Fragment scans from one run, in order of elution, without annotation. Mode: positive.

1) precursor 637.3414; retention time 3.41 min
strong (>30%): 637.3386
medium (5-30%): 353.1876 581.2781
weak (<5%): 165.0309 241.0615 297.1250 525.2142 635.3264

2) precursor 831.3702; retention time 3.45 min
strong (>30%): 195.0363 831.3694
medium (5-30%): 618.9891 619.0231 637.3427 813.0205 813.0403
weak (<5%): 116.9693 134.9810 461.0077

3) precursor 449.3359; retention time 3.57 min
strong (>30%): 116.9674 195.0311
medium (5-30%): 59.0647 255.0018 279.2529 449.3317

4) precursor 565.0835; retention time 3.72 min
strong (>30%): 371.0536
medium (5-30%): 195.0348 310.9942 329.0057 565.0884
weak (<5%): 116.9680 237.0790 268.9459 295.0009 353.0436

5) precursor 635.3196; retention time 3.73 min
strong (>30%): 635.3246
medium (5-30%): 523.2113 579.2397 579.2737
weak (<5%): 195.0449 195.0587

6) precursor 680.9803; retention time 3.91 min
strong (>30%): 195.0357 450.9765 486.9527 680.9853
medium (5-30%): 621.0427 626.9849 627.0008 645.0032
weak (<5%): 116.9679 116.9743 451.0016

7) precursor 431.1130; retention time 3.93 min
strong (>30%): 195.0366 237.0835
medium (5-30%): 116.9677 431.1082
weak (<5%): 195.0571 237.1170

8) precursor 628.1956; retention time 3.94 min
strong (>30%): 297.0833 355.0698 371.0992 445.1155 628.1941
medium (5-30%): 223.0637 223.0734 241.0747 266.9901 267.0097 281.0521 429.0835 611.1643
weak (<5%): 73.0481 341.0233

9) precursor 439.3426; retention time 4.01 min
strong (>30%): 315.3133 317.3164 333.3140 351.3251 379.3210 439.3385
medium (5-30%): 85.1059 125.1337 135.1189 161.1317 245.2265 335.3361 361.3082
weak (<5%): 59.0632 69.0745 123.1142 221.1897

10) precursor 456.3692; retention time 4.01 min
strong (>30%): 315.3049 333.3122 395.3506 439.3420 456.3653
medium (5-30%): 127.0781 151.1467 179.1100 351.3246 351.3603 383.2702 415.2881
weak (<5%): 57.0767 125.0564

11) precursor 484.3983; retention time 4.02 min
strong (>30%): 355.2029 411.2659
medium (5-30%): 175.0146 231.0779
weak (<5%): 69.0716 125.1305 409.9686 467.3247 467.3386

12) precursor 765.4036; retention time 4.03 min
strong (>30%): 542.2030 748.3625 748.3849 765.4120
medium (5-30%): 705.3276 748.4291
weak (<5%): 59.0615

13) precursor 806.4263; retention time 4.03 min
strong (>30%): 184.0725 806.4260
medium (5-30%): 59.0632 612.4451

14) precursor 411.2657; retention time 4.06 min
strong (>30%): 175.0155 217.0172 355.2027 411.2675
medium (5-30%): 149.0263 231.0770
weak (<5%): 69.0722 125.1325 287.1383 355.2323

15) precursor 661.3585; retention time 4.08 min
strong (>30%): 195.0356 661.3569
medium (5-30%): 116.9684
weak (<5%): 184.0778 195.0656

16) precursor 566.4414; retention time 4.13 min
strong (>30%): 369.3509 372.0559
medium (5-30%): 195.0358 243.2101 371.0580 566.4431
weak (<5%): 116.9671 135.1160 147.1160 161.1320 179.1785 196.0394 229.1929 233.2320 257.2247 259.2413 287.2761 310.9964 329.0072 368.1820 479.3727 548.3685

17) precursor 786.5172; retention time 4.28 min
strong (>30%): 184.0732 786.5222
medium (5-30%): 669.4847 726.3761 768.4881
weak (<5%): 59.0636 59.0728 610.4186 645.4790 726.2861 768.5760

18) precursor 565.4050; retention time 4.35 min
strong (>30%): 371.0547
medium (5-30%): 195.0355 310.9948 329.0076 565.4049
weak (<5%): 116.9680 159.0137 252.9550 268.9507 295.0008 353.0465

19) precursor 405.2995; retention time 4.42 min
strong (>30%): 195.0363 405.3003
medium (5-30%): 57.0724 71.0887 116.9692 127.1511 134.9793 149.0242 257.0484 275.1634
weak (<5%): 121.0319 259.9753

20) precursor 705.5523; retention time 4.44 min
strong (>30%): 184.0734 705.5500
medium (5-30%): 451.3234 687.5576
weak (<5%): 166.0649 465.3391 465.3559

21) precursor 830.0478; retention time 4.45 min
strong (>30%): 618.0022 812.0293
medium (5-30%): 441.9849 636.0140
weak (<5%): 339.8756 353.0416 442.0286 575.9492 830.0486

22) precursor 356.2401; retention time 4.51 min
strong (>30%): 162.9440 314.9933 315.0566 339.3461 356.2408
medium (5-30%): 118.9207 157.1454 235.1042 255.0926 304.3077 315.0175
weak (<5%): 69.0714 83.0916 262.2537

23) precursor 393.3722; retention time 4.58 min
strong (>30%): 109.1025 149.0233 393.3775
medium (5-30%): 57.0726 67.0620 71.0868 81.0745 116.9699 149.0374 167.0389 195.0390 196.0349 262.1497 293.0042 310.1581 376.2559 376.2770
weak (<5%): 71.0944 127.0883 150.0257 151.0269 232.9817

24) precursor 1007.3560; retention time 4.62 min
strong (>30%): 895.2261 1007.3546
medium (5-30%): 951.2922
weak (<5%): 479.0815

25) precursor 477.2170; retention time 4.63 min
strong (>30%): 335.1769 417.1565
medium (5-30%): 213.1638 215.1403 223.0537 271.2028 279.1183 305.0325 361.0984 415.8703
weak (<5%): 143.0829 147.0175 159.0787 243.1698 305.0559 417.1792 477.2108

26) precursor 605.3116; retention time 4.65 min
strong (>30%): 217.0172 411.0427 605.3129
medium (5-30%): 587.0566
weak (<5%): 217.0392 411.0728

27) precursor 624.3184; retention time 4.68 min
strong (>30%): 624.3184
medium (5-30%): 511.1922 512.1923 567.2540 568.2559
weak (<5%): 223.0520 224.0550 225.0558 271.2094 273.2159 279.1129 280.1175 281.1230 336.1797 337.1847 338.1872 434.1607 435.1555 454.1275 455.1284 456.1320 510.1867

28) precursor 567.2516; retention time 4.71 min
strong (>30%): 511.1904 567.2535
medium (5-30%): 223.0533 224.0551 225.0601 280.1203 281.1218 337.1801 455.1253 510.1977 511.2172
weak (<5%): 215.1457 241.0650 271.2089 273.2180 279.1133 335.1771 336.1845 373.0538 399.0713 454.1243 510.1810

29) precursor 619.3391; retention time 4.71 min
strong (>30%): 335.1899 509.1869 565.2496

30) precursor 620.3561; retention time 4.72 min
strong (>30%): 415.1390 509.1833 565.2473
medium (5-30%): 223.0509 226.9843 241.1928 245.0054 271.2029 279.1176 335.1754 397.0548 415.1558 433.1563 453.1187 453.1460 509.2231 510.1836 525.2125 605.2763
weak (<5%): 215.1391 243.1770 549.2119

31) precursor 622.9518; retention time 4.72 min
strong (>30%): 509.1846 510.1887 566.2498
medium (5-30%): 223.0508 224.0555 271.2044 272.2092 279.1126 280.1159 335.1786 336.1812 433.1532 434.1578 453.1221 454.1251 565.2429
weak (<5%): 215.1422 216.1444 397.0595 398.0620 511.1916 567.2562

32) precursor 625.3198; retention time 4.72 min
strong (>30%): 565.2482 625.3223
medium (5-30%): 223.0518 279.1124 335.1767 453.1171 509.1848 512.1962 513.1998 568.2698 569.2603
weak (<5%): 224.0572 271.2029 281.1183 397.0576 437.1644 455.1277 456.1307 457.1329 511.1966 569.2982 623.3394

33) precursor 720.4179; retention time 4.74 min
strong (>30%): 720.4155
medium (5-30%): 100.1137 184.0726 621.3064 660.2610
weak (<5%): 83.0901 185.0834 325.0931 367.0903 368.0968 454.1044 463.3280 509.1874 551.0497 660.2770 678.2756 698.2949 718.1341

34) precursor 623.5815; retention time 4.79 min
strong (>30%): 510.1883 511.1904 567.2535
medium (5-30%): 223.0518 224.0549 225.0578 271.2054 272.2093 273.2119 279.1143 280.1180 281.1204 335.1765 336.1809 337.1846 434.1581 435.1590 454.1259 455.1292 509.1861 566.2504 621.3420

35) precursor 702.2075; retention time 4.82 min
strong (>30%): 355.0680 371.0974 429.0932 445.1243 702.2126
medium (5-30%): 207.0325 223.0601 267.0022 281.0505 341.0189
weak (<5%): 147.0647 184.0728 285.0095 297.0808 315.0949 445.1042 453.1256 519.1381 651.1456 667.1760 667.1982 685.1991

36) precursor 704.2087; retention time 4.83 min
strong (>30%): 355.0739 357.0674 371.1015 373.0980 445.1255 447.1160 669.1811 704.2032
medium (5-30%): 184.0701 281.0510 282.0530 283.0510 299.0745 342.0302 356.0803 371.1333 372.0984 430.0874 431.0772 446.1134 537.8536 641.9455

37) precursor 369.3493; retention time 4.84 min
strong (>30%): 369.3493
medium (5-30%): 116.9695 121.1028 133.1021 175.1463 195.0337 309.2159 327.0105
weak (<5%): 119.0924

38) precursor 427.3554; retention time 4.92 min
strong (>30%): 165.0904 427.3516
medium (5-30%): 189.1298 205.1176 410.3353
weak (<5%): 95.0902 308.2299

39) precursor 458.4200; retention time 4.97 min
strong (>30%): 458.4188
medium (5-30%): 174.1467 325.3094
weak (<5%): 57.0791 98.0989 98.1113 116.1090 156.1367 192.1596 291.2368

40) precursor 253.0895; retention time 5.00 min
strong (>30%): 59.0640 116.9682 195.0357
medium (5-30%): 134.9783 152.9895 253.0899
weak (<5%): 58.8880 88.9391 110.9426 114.9539 118.9851

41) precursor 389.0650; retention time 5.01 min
strong (>30%): 116.9683 195.0360
medium (5-30%): 371.0555 389.0661
weak (<5%): 134.9785 152.9890 329.0093

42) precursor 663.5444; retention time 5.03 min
strong (>30%): 184.0717 663.5453
medium (5-30%): 495.2680
weak (<5%): 59.0629 124.9985 184.1014 195.0352 201.0396 469.3944

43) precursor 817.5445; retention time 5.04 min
strong (>30%): 688.3958 817.5483
medium (5-30%): 163.1123 219.1737 364.1887 470.2275 526.2880 576.2766 632.3354 744.4543 800.5236
weak (<5%): 179.1083 195.0362 308.1222 346.1782 444.2357 514.4687 582.3471 697.5168 713.4907 744.4904 759.5765

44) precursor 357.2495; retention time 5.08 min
strong (>30%): 162.9473 348.2490 357.2499
medium (5-30%): 118.9196 136.9321 236.2384 264.2631
weak (<5%): 93.0657 222.0224 239.1393

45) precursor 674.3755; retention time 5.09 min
strong (>30%): 184.0712 616.1794
medium (5-30%): 184.0903

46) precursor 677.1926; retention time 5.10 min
strong (>30%): 184.0731
medium (5-30%): 124.9995 185.0772
weak (<5%): 86.1001 166.0670 186.0794 617.1893 658.5311 674.4173 675.5510

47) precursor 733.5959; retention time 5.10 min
strong (>30%): 184.0735 675.5439
medium (5-30%): 733.5918
weak (<5%): 479.3611 675.4764

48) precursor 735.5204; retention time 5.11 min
strong (>30%): 677.5563 697.5258 735.5295
medium (5-30%): 184.0744 444.2270 514.4677 514.5034 552.4684 624.4094 638.4415 638.4631 675.9771 676.4622 676.5510 705.5096
weak (<5%): 185.0719 271.0333 430.2467 459.7963 503.2960 617.2131 676.5621

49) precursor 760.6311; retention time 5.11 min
strong (>30%): 760.6308
medium (5-30%): 86.0990 184.0728
weak (<5%): 71.0743 198.0916 689.5551 701.4195 701.4506 701.4917 702.5326 713.7544 758.1843

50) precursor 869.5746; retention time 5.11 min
strong (>30%): 675.5424
medium (5-30%): 184.0734 869.5795
weak (<5%): 673.4066

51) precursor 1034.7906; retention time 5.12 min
strong (>30%): 697.5293 1034.7944
medium (5-30%): 514.4581 638.4481 1031.7902
weak (<5%): 638.4896 694.5174 974.4779

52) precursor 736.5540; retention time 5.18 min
strong (>30%): 184.0747 678.5087 736.5520
medium (5-30%): 553.4841 677.4596
weak (<5%): 185.0749 262.2462 552.4833 678.5543

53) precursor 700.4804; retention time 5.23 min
strong (>30%): 184.0730 700.4863
medium (5-30%): 517.4227 641.4165
weak (<5%): 125.0040 146.9829 602.5281 641.3956 683.5444

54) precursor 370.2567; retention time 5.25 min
strong (>30%): 361.2567 370.2584
medium (5-30%): 136.9318 162.9476 222.0238 262.2560
weak (<5%): 67.0563 86.0998 95.0848 118.9224 184.0736 355.2576

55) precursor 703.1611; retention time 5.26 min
strong (>30%): 184.0732
medium (5-30%): 125.0008 185.0761
weak (<5%): 86.0979 186.0771 501.4872 684.5420 684.5678 685.5432 700.3073 700.3348 700.3586 701.5661

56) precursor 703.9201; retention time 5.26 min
strong (>30%): 184.0731 185.0763
medium (5-30%): 186.0775
weak (<5%): 86.0986 124.9999 685.5524 701.3365

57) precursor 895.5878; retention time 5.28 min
strong (>30%): 701.5578
medium (5-30%): 184.0731 895.5847

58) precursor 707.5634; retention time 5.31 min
strong (>30%): 707.5646
medium (5-30%): 524.5004 648.4933
weak (<5%): 184.0735 185.0763 494.4921 500.4800 518.4926 705.3032 705.3405

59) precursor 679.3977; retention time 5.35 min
strong (>30%): 679.3997
medium (5-30%): 59.0645 184.0731 621.3622
weak (<5%): 59.0758 124.9995 185.0790 186.0773

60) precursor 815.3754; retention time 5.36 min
strong (>30%): 195.0360 603.0332 621.0342 797.0568 815.3673
medium (5-30%): 116.9692 427.0092 621.3422
weak (<5%): 104.1078 152.9925 324.9103 415.1795 603.0727 609.2739 609.2870 621.3641 630.5497 673.0983 756.4790 812.7737

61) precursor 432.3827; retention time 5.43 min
strong (>30%): 432.3838
medium (5-30%): 116.9692 165.0896 166.0672 166.0945 167.0974 195.0375 196.0400 237.0822 238.0872
weak (<5%): 88.9358 134.9772 168.1012 238.1555

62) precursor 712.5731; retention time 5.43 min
strong (>30%): 529.4775 653.4689
medium (5-30%): 528.4761 652.4688
weak (<5%): 86.0985 146.9818 489.4878 710.3013

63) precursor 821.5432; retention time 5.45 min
strong (>30%): 821.5485
medium (5-30%): 184.0737 638.4811 762.4775
weak (<5%): 146.9877 489.2269 637.4671 652.4556 708.4722 724.5453 762.5339 804.5557

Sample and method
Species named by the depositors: Homo sapiens/Rattus norvegicus
Run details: method: QTOF positive mode
Project: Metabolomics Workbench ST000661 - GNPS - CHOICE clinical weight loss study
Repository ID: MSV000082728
